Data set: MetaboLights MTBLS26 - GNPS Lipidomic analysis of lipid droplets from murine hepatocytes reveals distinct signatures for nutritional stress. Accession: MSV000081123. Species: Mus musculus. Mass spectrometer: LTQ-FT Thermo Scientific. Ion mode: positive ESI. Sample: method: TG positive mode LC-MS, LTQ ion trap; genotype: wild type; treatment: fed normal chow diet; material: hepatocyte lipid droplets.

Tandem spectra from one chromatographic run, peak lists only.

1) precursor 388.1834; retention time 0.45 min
104.9721 100
105.9597 55
282.0128 33
280.9781 21
126.9247 18
263.9211 12
119.0026 8
266.1169 8
370.0114 8
262.9767 8
128.0475 7
96.9181 7
145.0143 6
119.9178 6
371.2559 5

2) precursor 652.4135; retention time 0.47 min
635.3886 100
634.3654 30
643.3420 25
617.1682 17
629.5589 10
636.7203 9
642.6548 9
580.0881 9
620.8060 7
221.0475 6
567.1276 5
436.9493 5
604.1266 5
592.9667 5
562.9491 5
557.3127 5
592.3246 4

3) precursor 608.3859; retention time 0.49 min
591.2942 100
599.8887 16
572.8277 13
590.1863 12
569.9099 10
554.4033 8
568.4037 6
424.9546 5
578.2265 4

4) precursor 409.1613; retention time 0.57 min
391.0596 100
289.1255 18
365.1841 16
377.0446 15
363.3418 12
367.7753 11
349.1402 8
296.2332 8
371.3196 7
373.2288 7
391.9465 7
366.7662 6
390.2232 6

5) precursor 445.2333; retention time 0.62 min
428.9725 100
274.8526 32
427.0864 16
341.0877 10
428.1808 5

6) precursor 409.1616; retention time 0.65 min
391.1384 100
392.1814 33
370.9854 19
372.6897 18
289.1342 17
329.1467 11
360.0471 11
363.0411 10
265.1370 9
367.8531 9
316.1396 9
339.0416 9
402.8555 8
224.2186 8
209.1352 8
283.8665 8
381.0454 7
376.0452 7

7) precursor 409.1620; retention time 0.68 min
391.2470 100
289.0865 55
313.1008 21
392.1835 20
390.3693 19
195.1387 15
374.2204 12
301.0368 12
372.6817 10
326.1277 10
351.2334 9
200.0466 9
353.2210 9
350.4136 9
216.8182 5
393.2727 5
363.1818 5
280.7273 4

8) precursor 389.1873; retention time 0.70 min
105.0553 100
105.9933 54
283.0382 32
370.9993 23
281.9467 21
106.9318 18
127.0318 15
264.9670 11
128.0353 10
264.0139 8
118.9681 8
96.8531 7
267.0995 6
108.9791 5
146.1204 4
146.9555 4

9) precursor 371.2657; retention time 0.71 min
354.9678 100
268.2001 27
352.9358 19
296.2806 6
177.0752 4

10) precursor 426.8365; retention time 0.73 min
315.1670 100
408.8716 68
408.2267 63
409.4989 32
256.9727 30
390.4510 27
316.1033 22
371.1725 17
313.1038 16
299.0949 14
411.9516 10
258.9584 9
278.9600 8
385.0453 8
391.1373 7
354.0909 5
383.3636 5
261.2727 4

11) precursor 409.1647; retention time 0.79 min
391.1794 100
289.1753 38
348.9594 31
329.2184 25
392.8095 21
282.7140 21
97.0469 12
335.3219 10
245.7739 10
199.8682 7
379.2298 7
239.1818 4

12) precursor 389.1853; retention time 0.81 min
104.9921 100
106.0618 57
283.0891 36
282.0152 24
107.0253 17
265.0758 16
371.0894 15
127.9756 15
267.1381 12
127.0035 11
264.0293 10
119.9292 10
266.1394 8
96.9602 6
110.0082 4
350.4341 4

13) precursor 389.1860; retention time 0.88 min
104.9588 100
105.9297 48
283.0344 30
107.0618 17
265.1070 16
371.1636 14
126.9787 14
282.0847 14
267.0964 7
118.9857 6
128.0114 6
120.0078 5
263.9802 5
281.0775 4
147.0131 4
329.1497 4
120.9795 4

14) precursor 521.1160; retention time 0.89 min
334.8990 100
504.9845 88
503.0250 66
350.9745 48
283.1249 34
332.8202 24
352.9989 22
485.3175 13
437.4664 12
512.2756 12
368.6729 12
504.4636 11
489.0869 11
282.0033 9

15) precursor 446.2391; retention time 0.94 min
429.9773 100
275.8326 21
428.2159 12
429.0635 8
341.9319 8
274.9446 8

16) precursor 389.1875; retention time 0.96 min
104.9504 100
106.0711 50
283.0700 27
282.1136 21
265.0722 18
127.9581 16
127.0255 16
107.0183 14
371.1974 13
267.0902 11
97.0766 8
119.0222 5
280.7785 4
264.1981 4
129.1024 4

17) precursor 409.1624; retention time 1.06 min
391.2762 100
289.0404 82
363.0897 29
198.8652 25
393.1330 14
177.2267 12
392.2318 11
270.9091 5
133.0000 5
390.2727 5

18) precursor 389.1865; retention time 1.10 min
104.9566 100
105.9672 49
283.0209 26
265.0907 20
282.0674 15
371.1745 12
126.9894 12
107.0755 11
267.0931 10
264.0658 9
281.1218 8
128.0050 7
97.0299 6
128.9769 6
266.1779 6
263.0603 5
119.0314 5
145.9454 5

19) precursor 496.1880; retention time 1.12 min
460.7909 100
290.9625 30
274.8358 23
478.2246 18
445.1657 12

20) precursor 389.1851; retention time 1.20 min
104.9715 100
105.9850 59
283.0899 21
106.9351 18
371.2601 17
282.0675 16
265.1196 15
127.0224 13
264.0969 11
144.9552 7
128.0224 7
267.1326 7
118.9549 6
129.0972 5
97.0014 5
281.0645 4

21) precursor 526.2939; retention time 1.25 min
508.1441 100
385.3027 40
509.2235 11
341.3282 6

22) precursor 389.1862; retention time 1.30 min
105.0687 100
105.9830 65
283.0413 33
107.0562 20
126.9753 17
282.0580 16
265.0896 15
118.9582 12
264.0807 11
371.1667 11
267.1722 10
128.0479 10
129.0164 9
97.0101 7
120.0126 7
281.0284 7
247.0536 6
262.9935 6

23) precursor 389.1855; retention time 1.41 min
104.9692 100
105.9517 53
283.0250 29
264.9553 17
281.9386 16
107.0556 14
126.9137 12
267.1596 8
264.0331 8
118.9917 7
371.0612 7
119.8879 7
127.9560 6
129.0055 6
97.0179 5
266.1162 4
281.0093 4
262.8994 4

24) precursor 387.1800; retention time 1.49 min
104.9747 100
280.9617 33
126.9251 19
262.9369 16
118.9604 10
265.0140 8
144.9140 5
96.9301 5
232.9529 4

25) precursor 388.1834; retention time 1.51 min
104.9602 100
105.9504 60
281.9782 33
126.9312 21
263.9075 16
280.9561 16
266.0286 10
118.9079 9
127.9321 9
262.9356 8
370.0323 6
97.0161 6
145.0124 6
119.9581 5
265.0452 4

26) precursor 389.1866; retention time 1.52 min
104.9697 100
106.0667 78
283.1383 40
264.9245 31
263.9037 20
107.0113 17
126.9455 15
119.0338 13
282.1247 13
128.0020 10
267.3245 8
371.2423 8
129.0504 6
97.0963 5
146.0576 4
144.9590 4

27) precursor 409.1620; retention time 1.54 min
289.1414 100
391.0728 30
255.1819 18
353.1711 17
366.9026 16
373.0058 12
377.6823 10
258.9599 9
222.8609 9
283.0523 7
362.8182 5

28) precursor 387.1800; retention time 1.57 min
104.9593 100
280.9597 34
126.9356 18
262.9201 14
265.0455 9
118.9632 9
96.9348 5
144.9220 5
369.1125 4

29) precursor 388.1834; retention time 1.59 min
105.0020 100
105.9853 64
282.0143 26
126.9222 21
281.0262 16
264.0129 14
262.9276 9
128.0618 9
266.1655 8
370.1806 8
96.9837 7
119.0236 7
265.1204 5
246.0579 5
120.0099 5
233.1054 5
145.0352 4

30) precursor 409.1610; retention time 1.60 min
289.0768 100
391.4337 27
390.8373 16
373.1407 10
392.1390 8
